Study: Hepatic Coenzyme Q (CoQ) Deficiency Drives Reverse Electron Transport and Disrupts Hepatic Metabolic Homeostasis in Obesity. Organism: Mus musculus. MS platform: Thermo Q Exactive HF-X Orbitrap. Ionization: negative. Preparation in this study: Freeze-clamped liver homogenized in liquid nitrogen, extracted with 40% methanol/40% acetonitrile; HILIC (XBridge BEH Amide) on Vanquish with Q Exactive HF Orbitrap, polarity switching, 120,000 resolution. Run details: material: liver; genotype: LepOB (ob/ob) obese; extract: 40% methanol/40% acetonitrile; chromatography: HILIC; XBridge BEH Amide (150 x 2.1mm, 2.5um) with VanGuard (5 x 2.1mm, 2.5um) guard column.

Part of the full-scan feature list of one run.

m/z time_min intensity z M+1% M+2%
132.952 2.66 1.9e4 - - -
302.777 2.66 1.8e4 - - -
386.715 2.66 1.6e4 - - -
330.754 2.66 1.5e4 - - -
175.001 2.66 1.4e4 - - -
124.906 2.66 1.3e4 - - -
270.798 2.68 1.5e5 - - -
320.743 2.68 9.7e4 - - -
160.842 2.68 7.0e4 - - -
221.031 2.68 3.8e4 - - -
112.052 2.68 3.4e4 - - -
145.003 2.68 2.9e4 - - -
411.108 2.68 2.8e4 - - -
438.657 2.68 2.7e4 - - -
170.830 2.68 2.4e4 - - -
440.654 2.68 1.7e4 - - -
490.599 2.68 1.7e4 - - -
154.934 2.68 1.6e4 - - -
284.775 2.68 1.6e4 - - -
556.572 2.68 1.5e4 - - -
244.023 2.68 1.5e4 - - -
430.644 2.68 1.5e4 - - -
548.558 2.68 1.4e4 - - -
135.031 2.71 9.7e4 - - -
162.839 2.71 6.3e4 - - -
286.912 2.71 5.9e4 - - -
134.837 2.71 4.7e4 - - -
72.943 2.71 3.9e4 - - -
161.842 2.71 3.6e4 - - -
200.932 2.71 3.3e4 - - -
266.995 2.71 3.3e4 - - -
220.971 2.71 3.1e4 - - -
87.973 2.71 2.3e4 - - -
134.922 2.71 2.1e4 - - -
172.909 2.71 2.0e4 - - -
278.758 2.71 1.9e4 - - -
260.761 2.71 1.8e4 - - -
205.887 2.71 1.6e4 - - -
203.890 2.71 1.6e4 - - -
103.004 2.71 1.4e4 - - -
152.857 2.71 1.3e4 - - -
227.060 2.71 1.2e4 - - -
206.823 2.73 1.2e5 - - -
210.932 2.73 1.1e5 - - -
266.778 2.73 8.4e4 - - -
256.767 2.73 6.1e4 - - -
140.976 2.73 5.7e4 - - -
330.919 2.73 5.7e4 - - -
314.726 2.73 5.4e4 - - -
327.072 2.73 5.0e4 - - -
142.973 2.73 5.0e4 - - -
254.770 2.73 4.8e4 - - -
316.723 2.73 4.5e4 - - -
258.764 2.73 4.5e4 - - -
70.946 2.73 4.3e4 - - -
150.861 2.73 4.0e4 - - -
312.909 2.73 3.2e4 - - -
108.902 2.73 3.1e4 - - -
209.934 2.73 3.0e4 - - -
195.976 2.73 3.0e4 - - -
232.925 2.73 3.0e4 - - -
312.729 2.73 2.6e4 - - -
198.935 2.73 2.6e4 - - -
258.921 2.73 2.6e4 - - -
332.916 2.73 2.4e4 - - -
198.955 2.73 2.2e4 - - -
163.908 2.73 1.9e4 - - -
329.923 2.73 1.8e4 - - -
432.640 2.73 1.3e4 - - -
276.932 2.73 1.2e4 - - -
266.804 2.75 1.4e5 - - -
168.832 2.75 1.4e5 - - -
259.023 2.75 1.2e5 - - -
210.843 2.75 9.4e4 - - -
213.017 2.75 6.2e4 - - -
177.041 2.75 5.7e4 - - -
154.881 2.75 5.5e4 - - -
272.795 2.75 5.0e4 - - -
212.840 2.75 4.7e4 - - -
318.746 2.75 4.6e4 - - -
326.760 2.75 4.3e4 - - -
241.012 2.75 4.0e4 - - -
378.702 2.75 3.7e4 - - -
261.020 2.75 3.1e4 - - -
215.014 2.75 2.6e4 - - -
318.720 2.75 2.3e4 - - -
110.899 2.75 2.0e4 - - -
243.009 2.75 1.8e4 - - -
376.704 2.75 1.4e4 - - -
280.755 2.75 1.4e4 - - -
205.036 2.75 1.2e4 - - -
126.904 2.78 1.2e5 - - -
144.067 2.78 7.8e4 - - -
173.005 2.78 4.9e4 - - -
130.958 2.78 3.4e4 - - -
384.719 2.78 2.1e4 - - -
222.081 2.78 1.3e4 - - -
134.837 2.80 4.5e4 - - -
132.896 2.80 3.7e4 - - -
119.947 2.80 2.7e4 - - -
159.869 2.83 2.9e4 - - -
232.951 2.83 2.0e4 - - -
222.937 2.85 2.7e4 - - -
141.980 2.85 2.4e4 - - -
74.962 2.85 2.1e4 - - -
356.965 2.85 1.8e4 - - -
180.926 2.85 1.5e4 - - -
157.872 2.88 7.3e4 - - -
194.906 2.88 5.9e4 - - -
152.002 2.88 3.7e4 - - -
204.971 2.88 3.3e4 - - -
182.950 2.88 2.8e4 - - -
206.995 2.88 2.3e4 - - -
180.943 2.88 2.1e4 - - -
132.924 2.88 2.0e4 - - -
141.078 2.88 1.8e4 - - -
480.104 2.90 4.2e4 - - -
79.957 2.90 3.5e4 - - -
106.981 2.90 3.2e4 - - -
146.973 2.90 1.6e4 - - -
315.026 2.92 8.0e4 - - -
193.014 2.92 7.7e4 - - -
321.043 2.92 5.9e4 - - -
214.996 2.92 5.6e4 - - -
101.025 2.92 4.3e4 - - -
317.019 2.92 3.6e4 - - -
125.991 2.92 3.0e4 - - -
122.976 2.92 2.3e4 - - -
194.046 2.92 2.2e4 - - -
296.999 2.92 2.0e4 - - -
479.032 2.92 2.0e4 - - -
301.013 2.92 1.9e4 - - -
337.063 2.94 8.9e4 - - -
158.034 2.94 5.5e4 - - -
397.029 2.94 5.2e4 - - -
300.040 2.94 4.4e4 - - -
140.987 2.94 4.0e4 - - -
134.837 2.94 4.0e4 - - -
261.022 2.94 3.7e4 - - -
345.866 2.94 3.6e4 - - -
254.935 2.94 3.6e4 - - -
343.868 2.94 3.2e4 - - -
233.030 2.94 3.1e4 - - -
159.870 2.94 3.1e4 - - -
140.010 2.94 3.0e4 - - -
337.008 2.94 2.5e4 - - -
343.025 2.94 2.2e4 - - -
419.011 2.94 2.1e4 - - -
179.019 2.94 1.9e4 - - -
284.983 2.94 1.8e4 - - -
256.933 2.94 1.8e4 - - -
403.046 2.94 1.7e4 - - -
377.001 2.94 1.6e4 - - -
179.008 2.94 1.3e4 - - -
132.840 2.96 3.8e4 - - -
132.813 2.96 1.6e4 - - -
303.147 2.96 1.3e4 - - -
76.970 2.99 8.2e4 - - -
181.917 2.99 2.1e4 - - -
134.809 2.99 1.7e4 - - -
276.036 2.99 1.4e4 - - -
290.945 3.01 3.8e4 - - -
140.956 3.01 1.7e4 - - -
254.015 3.03 5.1e4 - - -
216.982 3.03 3.3e4 - - -
259.013 3.03 2.7e4 - - -
414.097 3.06 1.4e4 - - -
232.979 3.10 3.2e4 - - -
526.966 3.10 1.3e4 - - -
125.025 3.12 1.4e4 - - -
76.970 3.15 1.2e5 - - -
201.855 3.15 2.1e4 - - -
216.945 3.15 1.7e4 - - -
141.078 3.15 1.7e4 - - -
132.013 3.15 1.2e4 - - -
180.924 3.17 1.1e5 - - -
136.967 3.17 7.2e4 - - -
238.757 3.17 4.4e4 - - -
252.970 3.17 2.8e4 - - -
236.005 3.17 2.0e4 - - -
164.929 3.17 1.9e4 - - -
304.918 3.17 1.6e4 - - -
149.046 3.17 1.3e4 - - -
182.013 3.17 1.3e4 - - -
96.009 3.17 1.3e4 - - -
207.927 3.17 1.2e4 - - -
141.048 3.19 3.5e4 - - -
254.961 3.19 2.8e4 - - -
132.896 3.19 2.5e4 - - -
283.029 3.19 1.9e4 - - -
182.940 3.19 1.8e4 - - -
392.938 3.19 1.3e4 - - -
349.202 3.19 1.3e4 - - -
332.660 3.19 1.2e4 - - -
181.917 3.21 4.7e4 - - -
248.847 3.21 1.3e4 - - -
160.908 3.23 7.6e4 - - -
273.886 3.23 3.9e4 - - -
137.918 3.23 2.8e4 - - -
251.839 3.23 2.6e4 - - -
